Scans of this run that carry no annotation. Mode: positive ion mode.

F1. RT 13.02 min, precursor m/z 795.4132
{795.4094, 100}|{675.4590, 2}|{506.4647, 2}|{500.9760, 2}|{497.9883, 2}|
{409.1131, 2}|{406.7983, 2}|{208.2471, 1}|{168.9676, 2}|{123.0155, 2}|
{110.8569, 2}|{81.9231, 1}

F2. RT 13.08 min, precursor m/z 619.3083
{619.3063, 100}|{583.2484, 1}|{499.3585, 4}|{379.1864, 1}|{284.2658, 1}|
{283.2636, 1}

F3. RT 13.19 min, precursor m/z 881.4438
{881.4385, 76}|{606.2366, 18}|{605.2325, 74}|{604.2197, 28}|{603.2170, 100}|
{329.0254, 18}|{323.1938, 19}|{321.1783, 15}|{288.9961, 5}|{270.9841, 31}

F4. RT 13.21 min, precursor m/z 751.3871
{751.3840, 100}|{700.1037, 1}|{674.7103, 1}|{647.6297, 1}|{631.4249, 3}|
{587.4410, 1}|{524.3098, 1}|{523.3171, 3}|{495.2865, 1}|{483.7563, 1}|
{469.2728, 9}|{293.6862, 1}|{292.7070, 1}|{242.8813, 1}|{241.1340, 1}|
{216.2159, 1}|{174.1780, 1}|{135.8604, 1}|{107.0256, 1}|{101.0009, 1}|
{94.9080, 1}|{74.9098, 1}|{74.9056, 1}|{60.9506, 1}|{60.9015, 1}

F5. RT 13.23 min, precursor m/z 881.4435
{881.4393, 66}|{606.2358, 12}|{605.2322, 70}|{604.2202, 15}|{603.2165, 100}|
{579.2216, 5}|{329.0254, 20}|{323.1938, 16}|{321.1781, 14}|{288.9938, 5}|
{270.9841, 33}

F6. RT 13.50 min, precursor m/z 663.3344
{663.3314, 100}|{551.3148, 1}|{543.3857, 3}|{495.2620, 3}|{486.0380, 1}|
{439.1989, 1}|{349.3895, 1}|{311.2899, 1}|{310.2789, 2}|{309.2764, 9}|
{307.2615, 1}|{269.9125, 1}|{239.0744, 1}|{194.8192, 1}|{146.9861, 1}|
{101.0655, 1}|{99.1282, 1}|{72.9001, 1}|{68.0457, 1}|{63.0924, 1}

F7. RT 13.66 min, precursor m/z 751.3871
{751.3833, 100}|{655.1380, 2}|{649.4259, 2}|{568.7612, 2}|{566.4214, 2}|
{495.0634, 2}|{369.2264, 2}|{338.7648, 2}|{301.2978, 2}|{268.0857, 2}|
{182.9977, 2}|{165.0293, 3}|{134.8212, 2}|{122.9515, 2}|{67.0598, 2}|
{52.9323, 1}

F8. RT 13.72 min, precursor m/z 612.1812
{420.9905, 20}|{419.9914, 5}|{418.9926, 6}|{417.0321, 8}|{375.0756, 10}|
{374.0776, 5}|{373.0740, 5}|{357.0658, 100}|{356.0686, 36}|{355.0678, 59}|
{346.9724, 7}|{344.9757, 5}|{305.0176, 6}|{304.0193, 5}|{303.0188, 8}|
{301.0575, 32}|{300.0605, 15}|{299.0601, 31}|{287.0059, 20}|{286.0101, 11}|
{285.0076, 27}|{284.2647, 10}|{283.2615, 11}|{270.9733, 6}|{268.9762, 7}|
{241.0909, 21}|{240.0939, 13}|{239.0937, 44}|{223.0794, 7}|{221.0831, 16}|
{169.0504, 6}|{167.0544, 22}|{149.0438, 11}|{114.0725, 8}|{91.0567, 35}|
{73.0462, 5}

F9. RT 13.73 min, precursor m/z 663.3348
{663.3318, 100}|{651.3309, 1}|{551.3174, 2}|{543.3854, 4}|{534.7930, 1}|
{495.2634, 5}|{494.8834, 1}|{458.1575, 1}|{439.1993, 1}|{434.3668, 1}|
{390.0471, 1}|{361.8027, 1}|{327.7684, 1}|{311.2913, 2}|{310.2814, 4}|
{309.2766, 12}|{307.2603, 1}|{300.0853, 1}|{281.8089, 1}|{206.8191, 1}|
{168.2142, 1}|{153.1020, 1}|{138.9144, 1}|{94.0256, 1}|{93.0937, 1}|
{66.8895, 1}|{56.8975, 1}|{50.0407, 1}

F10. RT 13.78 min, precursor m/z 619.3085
{619.3063, 100}|{614.3051, 1}|{499.3565, 4}

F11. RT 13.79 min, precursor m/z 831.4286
{831.4243, 62}|{604.2211, 14}|{603.2170, 60}|{556.2209, 19}|{555.2172, 100}|
{355.0670, 6}|{329.0262, 13}|{321.1779, 15}|{288.9944, 4}|{273.1784, 11}|
{270.9839, 24}

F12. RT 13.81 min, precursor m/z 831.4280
{831.4246, 72}|{604.2205, 17}|{603.2172, 54}|{556.2207, 22}|{555.2173, 100}|
{359.0261, 9}|{355.0680, 23}|{329.0251, 11}|{321.1781, 12}|{299.0600, 18}|
{285.0074, 6}|{273.1785, 9}|{270.9841, 21}|{239.0935, 13}|{225.0414, 6}|
{167.0543, 9}|{149.0440, 4}

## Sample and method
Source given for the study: environmental samples
Instrument: LTQ Orbitrap Elite
Material: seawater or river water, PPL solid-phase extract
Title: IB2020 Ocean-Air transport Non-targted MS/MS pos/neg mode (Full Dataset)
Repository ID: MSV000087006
